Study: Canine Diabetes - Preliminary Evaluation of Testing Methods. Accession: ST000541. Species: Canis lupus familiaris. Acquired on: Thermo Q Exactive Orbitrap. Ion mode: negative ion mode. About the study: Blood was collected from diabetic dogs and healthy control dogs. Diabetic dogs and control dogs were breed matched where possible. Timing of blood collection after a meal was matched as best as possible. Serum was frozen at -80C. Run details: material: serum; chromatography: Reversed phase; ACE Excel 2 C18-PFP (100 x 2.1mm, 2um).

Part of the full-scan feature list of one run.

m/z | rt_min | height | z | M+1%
157.0518 | 14.90 | 9.1e4 | - | -
148.0516 | 14.90 | 7.7e4 | - | -
99.9253 | 14.91 | 3.4e5 | - | -
122.0360 | 14.91 | 1.4e5 | - | -
163.0625 | 14.91 | 1.2e5 | - | -
132.0566 | 14.91 | 9.7e4 | - | -
828.5754 | 14.91 | 2.7e5 | 1 | 52
830.5913 | 14.92 | 6.8e5 | - | -
874.4911 | 14.92 | 8.3e4 | - | -
804.5737 | 14.94 | 2.9e5 | - | -
98.9389 | 14.94 | 2.3e5 | - | -
826.5601 | 14.94 | 8.8e4 | - | -
805.5781 | 14.95 | 1.3e5 | - | -
554.3825 | 14.95 | 1.1e5 | - | -
297.2433 | 14.96 | 9.3e4 | 1 | 28
122.0360 | 14.98 | 1.9e5 | - | -
107.0250 | 14.98 | 1.0e5 | - | -
90.0093 | 14.98 | 7.8e4 | - | -
109.0406 | 14.99 | 3.8e5 | - | -
145.0518 | 14.99 | 2.8e5 | 1 | 10
130.0410 | 14.99 | 2.5e5 | - | -
136.0515 | 14.99 | 1.9e5 | - | -
163.0625 | 14.99 | 1.4e5 | - | -
124.0516 | 14.99 | 1.3e5 | - | -
132.0566 | 14.99 | 1.3e5 | - | -
157.0518 | 14.99 | 1.3e5 | - | -
148.0516 | 14.99 | 1.2e5 | - | -
134.0359 | 14.99 | 1.2e5 | - | -
121.0520 | 14.99 | 9.4e4 | - | -
159.0674 | 14.99 | 8.7e4 | - | -
171.0674 | 14.99 | 8.2e4 | - | -
205.9661 | 14.99 | 9.5e4 | - | -
104.0252 | 14.99 | 8.8e4 | - | -
108.0202 | 14.99 | 8.0e4 | - | -
123.0563 | 14.99 | 7.6e4 | - | -
450.9262 | 14.99 | 3.1e5 | 1 | 13
99.9253 | 15.00 | 3.3e5 | - | -
853.5797 | 15.00 | 1.1e5 | - | -
99.9253 | 15.04 | 3.3e5 | - | -
112.9986 | 15.05 | 1.1e5 | - | -
197.8078 | 15.05 | 8.2e4 | - | -
116.7944 | 15.06 | 7.8e4 | - | -
117.0609 | 15.06 | 1.1e5 | - | -
90.0093 | 15.07 | 1.5e5 | - | -
104.0251 | 15.07 | 1.1e5 | - | -
297.2432 | 15.07 | 9.6e4 | - | -
134.0724 | 15.07 | 8.0e4 | - | -
150.0671 | 15.07 | 7.6e4 | - | -
902.5219 | 15.07 | 9.3e4 | - | -
99.9253 | 15.08 | 3.5e5 | - | -
271.2277 | 15.08 | 2.0e5 | 1 | 19
509.1239 | 15.08 | 1.0e5 | - | -
852.5758 | 15.08 | 2.1e5 | - | -
145.0517 | 15.11 | 4.0e5 | - | -
107.0441 | 15.11 | 2.8e5 | - | -
122.0360 | 15.11 | 2.3e5 | - | -
136.0514 | 15.11 | 2.2e5 | - | -
132.0566 | 15.11 | 1.9e5 | - | -
148.0516 | 15.11 | 1.5e5 | - | -
134.0359 | 15.11 | 1.5e5 | - | -
121.0520 | 15.11 | 1.4e5 | - | -
171.0673 | 15.11 | 1.2e5 | - | -
107.0250 | 15.11 | 1.1e5 | - | -
159.0675 | 15.11 | 1.1e5 | - | -
205.9663 | 15.11 | 1.0e5 | - | -
108.0202 | 15.11 | 1.0e5 | - | -
147.0674 | 15.11 | 9.0e4 | - | -
150.0671 | 15.11 | 8.0e4 | - | -
175.0624 | 15.11 | 8.0e4 | - | -
186.0784 | 15.11 | 7.7e4 | - | -
80.9743 | 15.12 | 9.8e4 | - | -
117.0602 | 15.12 | 8.0e4 | - | -
99.9254 | 15.13 | 3.5e5 | - | -
269.2120 | 15.13 | 7.7e4 | - | -
116.8944 | 15.15 | 1.6e5 | - | -
199.8507 | 15.15 | 1.2e5 | - | -
361.2020 | 15.15 | 1.5e5 | 1 | 29
694.4301 | 15.16 | 7.7e4 | 1 | 43
98.9389 | 15.18 | 2.2e5 | - | -
93.0073 | 15.18 | 8.5e4 | - | -
90.0093 | 15.20 | 1.5e5 | - | -
91.0297 | 15.20 | 1.2e5 | - | -
112.9988 | 15.20 | 1.0e5 | - | -
104.0252 | 15.20 | 8.0e4 | - | -
582.3772 | 15.22 | 1.7e5 | - | -
116.7950 | 15.25 | 8.6e4 | - | -
117.0603 | 15.26 | 1.1e5 | - | -
90.0093 | 15.26 | 9.3e4 | - | -
99.9253 | 15.29 | 3.4e5 | - | -
90.0093 | 15.29 | 1.2e5 | - | -
104.0251 | 15.29 | 7.8e4 | - | -
90.0093 | 15.30 | 8.3e4 | - | -
301.2171 | 15.32 | 6.3e5 | 1 | 24
159.0674 | 15.32 | 8.3e4 | - | -
112.9987 | 15.33 | 1.1e5 | - | -
90.0093 | 15.34 | 1.0e5 | - | -
666.3984 | 15.36 | 1.1e5 | 1 | 34
92.0250 | 15.37 | 4.6e5 | - | -
91.0297 | 15.37 | 1.6e5 | - | -
90.0093 | 15.37 | 1.3e5 | - | -
104.0251 | 15.37 | 1.1e5 | - | -
171.0674 | 15.38 | 1.2e5 | - | -
159.0675 | 15.39 | 9.2e4 | - | -
145.0518 | 15.40 | 4.5e5 | - | -
122.0360 | 15.40 | 2.0e5 | - | -
124.0515 | 15.40 | 1.8e5 | - | -
132.0566 | 15.40 | 1.7e5 | - | -
148.0516 | 15.40 | 1.5e5 | - | -
121.0520 | 15.40 | 1.4e5 | - | -
134.0359 | 15.40 | 1.4e5 | - | -
186.0783 | 15.40 | 8.8e4 | - | -
138.0671 | 15.40 | 8.3e4 | - | -
147.0673 | 15.40 | 7.7e4 | - | -
112.9986 | 15.42 | 9.9e4 | - | -
214.8592 | 15.45 | 1.7e5 | - | -
277.2170 | 15.45 | 1.4e5 | 1 | 21
377.1425 | 15.45 | 8.4e4 | - | -
90.0093 | 15.46 | 9.2e4 | - | -
108.0202 | 15.46 | 9.0e4 | - | -
104.0251 | 15.46 | 8.7e4 | - | -
107.0250 | 15.46 | 8.7e4 | - | -
145.0518 | 15.46 | 4.9e5 | 1 | 6
109.0406 | 15.46 | 4.9e5 | - | -
131.0362 | 15.46 | 4.1e5 | - | -
130.0410 | 15.46 | 3.9e5 | - | -
120.0566 | 15.46 | 2.7e5 | - | -
122.0360 | 15.46 | 2.3e5 | - | -
136.0514 | 15.46 | 2.3e5 | - | -
163.0625 | 15.46 | 2.2e5 | - | -
157.0518 | 15.46 | 2.1e5 | - | -
132.0566 | 15.46 | 2.1e5 | - | -
148.0516 | 15.46 | 1.7e5 | - | -
121.0520 | 15.46 | 1.5e5 | - | -
159.0675 | 15.46 | 1.3e5 | - | -
186.0784 | 15.46 | 1.2e5 | - | -
171.0674 | 15.46 | 1.1e5 | - | -
123.0564 | 15.46 | 1.0e5 | - | -
425.1478 | 15.46 | 9.1e4 | 1 | 12
147.0674 | 15.46 | 8.8e4 | - | -
175.0622 | 15.46 | 8.4e4 | - | -
134.0724 | 15.46 | 7.7e4 | - | -
117.0603 | 15.47 | 1.1e5 | - | -
99.9253 | 15.47 | 3.5e5 | - | -
101.0241 | 15.47 | 1.2e5 | - | -
116.7950 | 15.47 | 9.7e4 | - | -
116.7983 | 15.48 | 7.6e4 | - | -
90.0093 | 15.49 | 7.6e4 | - | -
148.0516 | 15.51 | 1.2e5 | - | -
91.0297 | 15.52 | 9.7e4 | - | -
90.0093 | 15.52 | 7.8e4 | - | -
277.2170 | 15.53 | 1.0e5 | - | -
116.9620 | 15.55 | 1.7e5 | - | -
171.0675 | 15.55 | 1.1e5 | - | -
116.8952 | 15.56 | 1.8e5 | - | -
90.0093 | 15.60 | 1.2e5 | - | -
104.0251 | 15.60 | 1.1e5 | - | -
112.9987 | 15.61 | 1.1e5 | - | -
147.0673 | 15.61 | 8.1e4 | - | -
150.0670 | 15.61 | 7.7e4 | - | -
99.9253 | 15.62 | 3.5e5 | - | -
83.0245 | 15.63 | 6.3e5 | - | -
90.0093 | 15.63 | 1.2e5 | - | -
104.0251 | 15.63 | 9.3e4 | - | -
286.8409 | 15.63 | 1.0e5 | - | -
208.8246 | 15.65 | 7.7e4 | - | -
239.0594 | 15.66 | 6.2e5 | - | -
241.0560 | 15.66 | 7.6e4 | - | -
313.0783 | 15.67 | 3.2e5 | 1 | 28
257.8455 | 15.67 | 1.2e5 | - | -
240.0596 | 15.67 | 1.1e5 | - | -
581.1403 | 15.67 | 1.0e5 | 1 | 51
223.0279 | 15.67 | 7.8e4 | - | -
220.8489 | 15.67 | 1.6e5 | - | -
99.9253 | 15.68 | 3.7e5 | - | -
116.7946 | 15.69 | 8.4e4 | - | -
117.0608 | 15.69 | 1.1e5 | - | -
116.7980 | 15.70 | 8.3e4 | - | -
132.0566 | 15.71 | 1.5e5 | - | -
112.9987 | 15.71 | 1.2e5 | - | -
130.0410 | 15.71 | 3.0e5 | 1 | 8
148.0516 | 15.71 | 9.2e4 | - | -
159.0675 | 15.71 | 8.9e4 | - | -
171.0674 | 15.71 | 8.3e4 | - | -
99.9253 | 15.72 | 3.4e5 | - | -
217.8537 | 15.72 | 3.3e5 | - | -
134.0359 | 15.72 | 1.4e5 | - | -
186.0783 | 15.72 | 8.0e4 | - | -
395.2199 | 15.73 | 2.1e5 | 1 | 25
475.1633 | 15.73 | 7.8e4 | - | -
427.1580 | 15.73 | 1.5e5 | 1 | 37
90.0093 | 15.74 | 8.2e4 | - | -
90.0093 | 15.76 | 1.1e5 | - | -
104.0252 | 15.76 | 1.1e5 | - | -
108.0202 | 15.76 | 7.8e4 | - | -
186.0784 | 15.77 | 8.3e4 | - | -
147.0674 | 15.77 | 7.7e4 | - | -
98.9389 | 15.78 | 2.1e5 | - | -
99.9253 | 15.78 | 3.7e5 | - | -
148.0516 | 15.78 | 1.1e5 | - | -
104.0251 | 15.78 | 9.3e4 | - | -
171.0673 | 15.78 | 8.3e4 | - | -
159.0674 | 15.78 | 8.1e4 | - | -
92.0250 | 15.79 | 3.4e5 | - | -
91.0297 | 15.79 | 1.3e5 | - | -
256.8461 | 15.81 | 5.0e5 | - | -
90.0093 | 15.82 | 9.1e4 | - | -
155.8656 | 15.83 | 1.5e5 | - | -
137.8917 | 15.84 | 2.5e5 | - | -
218.8531 | 15.85 | 4.7e5 | - | -
260.9160 | 15.85 | 1.8e5 | - | -
90.0093 | 15.86 | 1.1e5 | - | -
104.0251 | 15.86 | 9.9e4 | - | -
145.0518 | 15.86 | 2.8e5 | - | -
107.0441 | 15.86 | 1.9e5 | - | -
136.0514 | 15.86 | 1.7e5 | - | -
122.0360 | 15.86 | 1.5e5 | - | -
157.0518 | 15.86 | 1.5e5 | - | -
205.9661 | 15.86 | 1.3e5 | - | -
124.0516 | 15.86 | 1.2e5 | - | -
121.0520 | 15.86 | 1.2e5 | - | -
107.0250 | 15.86 | 9.4e4 | - | -
148.0517 | 15.86 | 8.9e4 | - | -
123.0564 | 15.86 | 7.9e4 | - | -
117.0604 | 15.88 | 1.5e5 | - | -
116.7948 | 15.88 | 1.0e5 | - | -
116.9633 | 15.88 | 1.5e5 | - | -
132.9002 | 15.89 | 3.4e5 | - | -
153.8684 | 15.89 | 2.3e5 | - | -
116.7980 | 15.89 | 1.2e5 | - | -
117.0609 | 15.89 | 1.0e5 | - | -
99.9253 | 15.90 | 3.7e5 | - | -
91.0297 | 15.91 | 1.1e5 | - | -
90.0093 | 15.91 | 1.7e5 | - | -
104.0252 | 15.91 | 1.1e5 | - | -
253.2170 | 15.92 | 1.2e5 | 1 | 16
401.1474 | 15.92 | 1.8e5 | 1 | 29
118.9234 | 15.92 | 1.8e5 | - | -
353.1422 | 15.92 | 2.0e5 | 1 | 28
99.9253 | 15.93 | 3.6e5 | - | -
116.8954 | 15.95 | 1.8e5 | - | -
99.9253 | 15.96 | 3.9e5 | - | -
118.9233 | 15.96 | 2.0e5 | - | -
92.0250 | 15.96 | 3.5e5 | - | -
349.2381 | 15.96 | 9.8e4 | - | -
112.9986 | 15.96 | 9.1e4 | - | -
403.1582 | 15.97 | 3.4e5 | 1 | 31
371.2200 | 15.97 | 3.2e5 | 1 | 25
451.1635 | 15.97 | 1.9e5 | 1 | 29
90.0093 | 15.98 | 1.2e5 | - | -
104.0251 | 15.98 | 8.0e4 | - | -
117.0601 | 16.00 | 9.2e4 | - | -
212.9107 | 16.01 | 1.4e5 | - | -
148.9387 | 16.01 | 1.0e5 | - | -
116.7950 | 16.01 | 7.7e4 | - | -
104.9287 | 16.01 | 1.2e5 | - | -
186.0784 | 16.03 | 7.8e4 | - | -
132.0566 | 16.05 | 2.0e5 | - | -
174.8634 | 16.05 | 1.4e5 | - | -
148.0516 | 16.05 | 1.2e5 | - | -
186.0785 | 16.05 | 1.0e5 | - | -
171.0674 | 16.05 | 1.0e5 | - | -
159.0675 | 16.05 | 9.6e4 | - | -
123.0563 | 16.05 | 8.4e4 | - | -
138.0671 | 16.05 | 7.7e4 | - | -
445.3323 | 16.05 | 7.6e4 | 1 | 35
112.9989 | 16.06 | 1.1e5 | - | -
99.9253 | 16.08 | 3.5e5 | - | -
90.0093 | 16.08 | 8.5e4 | - | -
104.0251 | 16.08 | 7.6e4 | - | -
116.8958 | 16.09 | 1.6e5 | - | -
329.2486 | 16.11 | 3.2e5 | 1 | 25
117.0607 | 16.12 | 8.9e4 | - | -
116.7950 | 16.12 | 8.0e4 | - | -
99.9253 | 16.15 | 3.5e5 | - | -
108.0202 | 16.15 | 9.3e4 | - | -
90.0093 | 16.15 | 8.3e4 | - | -
116.9636 | 16.16 | 1.1e5 | - | -
124.0516 | 16.17 | 1.2e5 | - | -
203.9391 | 16.17 | 8.5e4 | - | -
99.9254 | 16.18 | 3.5e5 | - | -
252.9032 | 16.20 | 1.2e5 | 1 | 19
347.2201 | 16.21 | 2.4e5 | - | -
473.2823 | 16.21 | 1.5e5 | 1 | 38
693.4112 | 16.21 | 9.7e4 | 1 | 47
415.2077 | 16.21 | 9.5e4 | - | -
142.9290 | 16.21 | 4.8e5 | - | -
102.9319 | 16.21 | 3.6e5 | - | -
98.9389 | 16.21 | 3.5e5 | - | -
194.9057 | 16.21 | 3.0e5 | - | -
113.9265 | 16.21 | 8.4e4 | - | -
398.1318 | 16.22 | 1.9e5 | 1 | 30
377.1632 | 16.22 | 1.2e5 | - | -
99.9253 | 16.22 | 4.2e5 | - | -
169.8340 | 16.22 | 2.2e5 | - | -
661.3983 | 16.22 | 1.8e5 | 1 | 44
196.9019 | 16.22 | 7.9e4 | - | -
118.9236 | 16.22 | 5.7e5 | - | -
427.1633 | 16.22 | 4.3e5 | 1 | 23
325.2380 | 16.22 | 2.5e5 | - | -
161.9351 | 16.22 | 2.4e5 | - | -
162.9310 | 16.23 | 4.8e5 | - | -
185.9159 | 16.23 | 1.1e5 | - | -
102.9376 | 16.23 | 9.8e4 | - | -
499.0941 | 16.23 | 8.3e4 | 1 | 33
140.9861 | 16.23 | 2.2e5 | - | -
533.1815 | 16.23 | 7.6e4 | 1 | 38
83.0245 | 16.23 | 6.8e5 | - | -
107.0361 | 16.23 | 6.2e5 | - | -
136.0515 | 16.23 | 2.8e5 | - | -
163.0625 | 16.23 | 2.7e5 | - | -
122.0360 | 16.23 | 2.6e5 | - | -
123.9019 | 16.23 | 2.2e5 | - | -
132.0566 | 16.23 | 2.0e5 | - | -
90.0093 | 16.23 | 1.9e5 | - | -
108.0202 | 16.23 | 1.9e5 | - | -
148.0516 | 16.23 | 1.6e5 | - | -
125.9000 | 16.23 | 1.5e5 | - | -
186.0785 | 16.23 | 1.4e5 | - | -
159.0674 | 16.23 | 1.3e5 | - | -
104.0252 | 16.23 | 1.2e5 | - | -
171.0674 | 16.23 | 1.2e5 | - | -
149.0465 | 16.23 | 1.2e5 | - | -
147.0674 | 16.23 | 1.0e5 | - | -
175.0623 | 16.23 | 9.1e4 | - | -
123.0563 | 16.23 | 8.9e4 | - | -
150.0671 | 16.23 | 8.9e4 | - | -
172.0629 | 16.23 | 8.4e4 | - | -
155.0363 | 16.23 | 8.1e4 | - | -
95.0249 | 16.23 | 8.0e4 | - | -
117.0614 | 16.24 | 1.2e5 | - | -
116.7984 | 16.24 | 8.0e4 | - | -
145.0518 | 16.27 | 5.1e5 | 1 | 8
157.0518 | 16.27 | 2.2e5 | - | -
132.0566 | 16.27 | 2.0e5 | - | -
118.0409 | 16.27 | 2.0e5 | - | -
124.0515 | 16.27 | 1.7e5 | - | -
148.0516 | 16.27 | 1.7e5 | - | -
159.0675 | 16.27 | 1.4e5 | - | -
107.0250 | 16.27 | 1.4e5 | - | -
91.0297 | 16.27 | 1.4e5 | - | -
90.0093 | 16.27 | 1.3e5 | - | -
171.0675 | 16.27 | 1.3e5 | - | -
186.0785 | 16.27 | 1.1e5 | - | -
147.0674 | 16.27 | 1.1e5 | - | -
104.0252 | 16.27 | 1.1e5 | - | -
175.0623 | 16.27 | 9.7e4 | - | -
172.0627 | 16.27 | 9.1e4 | - | -
123.0564 | 16.27 | 8.4e4 | - | -
144.0566 | 16.27 | 7.8e4 | - | -
134.0724 | 16.27 | 7.7e4 | - | -
445.3324 | 16.28 | 9.0e4 | 1 | 38
90.0093 | 16.31 | 1.2e5 | - | -
99.9254 | 16.32 | 3.1e5 | - | -
116.8961 | 16.32 | 1.7e5 | - | -
174.8633 | 16.35 | 1.2e5 | - | -
117.0601 | 16.36 | 8.2e4 | - | -
145.0518 | 16.37 | 5.9e5 | 1 | 7
130.0410 | 16.37 | 4.9e5 | 1 | 7
120.0566 | 16.37 | 3.9e5 | - | -
107.0441 | 16.37 | 3.4e5 | - | -
122.0360 | 16.37 | 2.7e5 | - | -
132.0566 | 16.37 | 2.6e5 | - | -
163.0625 | 16.37 | 2.6e5 | - | -
136.0515 | 16.37 | 2.4e5 | - | -
118.0409 | 16.37 | 2.2e5 | - | -
148.0516 | 16.37 | 2.2e5 | - | -
134.0359 | 16.37 | 2.1e5 | - | -
133.0519 | 16.37 | 2.0e5 | - | -
121.0520 | 16.37 | 1.9e5 | - | -
159.0675 | 16.37 | 1.6e5 | - | -
186.0784 | 16.37 | 1.5e5 | - | -
171.0674 | 16.37 | 1.5e5 | - | -
147.0675 | 16.37 | 1.3e5 | - | -
172.0628 | 16.37 | 1.2e5 | - | -
134.0724 | 16.37 | 1.0e5 | - | -
175.0623 | 16.37 | 1.0e5 | - | -
194.9736 | 16.37 | 8.9e4 | - | -
138.0672 | 16.37 | 8.4e4 | - | -
144.0566 | 16.37 | 8.2e4 | - | -
184.0628 | 16.37 | 7.8e4 | - | -
155.0362 | 16.37 | 7.7e4 | - | -
99.9253 | 16.38 | 3.1e5 | - | -
90.0094 | 16.40 | 1.3e5 | - | -
91.0297 | 16.40 | 1.2e5 | - | -
104.0252 | 16.40 | 1.2e5 | - | -
159.0675 | 16.40 | 8.0e4 | - | -
90.0093 | 16.42 | 1.2e5 | - | -
109.0406 | 16.44 | 6.9e5 | - | -
130.0410 | 16.44 | 5.8e5 | - | -
131.0363 | 16.44 | 5.5e5 | 1 | 5
120.0566 | 16.44 | 4.1e5 | - | -
163.0625 | 16.44 | 3.5e5 | - | -
136.0515 | 16.44 | 3.4e5 | - | -
122.0360 | 16.44 | 3.4e5 | - | -
110.0359 | 16.44 | 3.4e5 | - | -
157.0518 | 16.44 | 3.3e5 | - | -
132.0566 | 16.44 | 3.2e5 | - | -
124.0516 | 16.44 | 2.5e5 | - | -
134.0359 | 16.44 | 2.3e5 | - | -
117.0203 | 16.44 | 2.3e5 | - | -
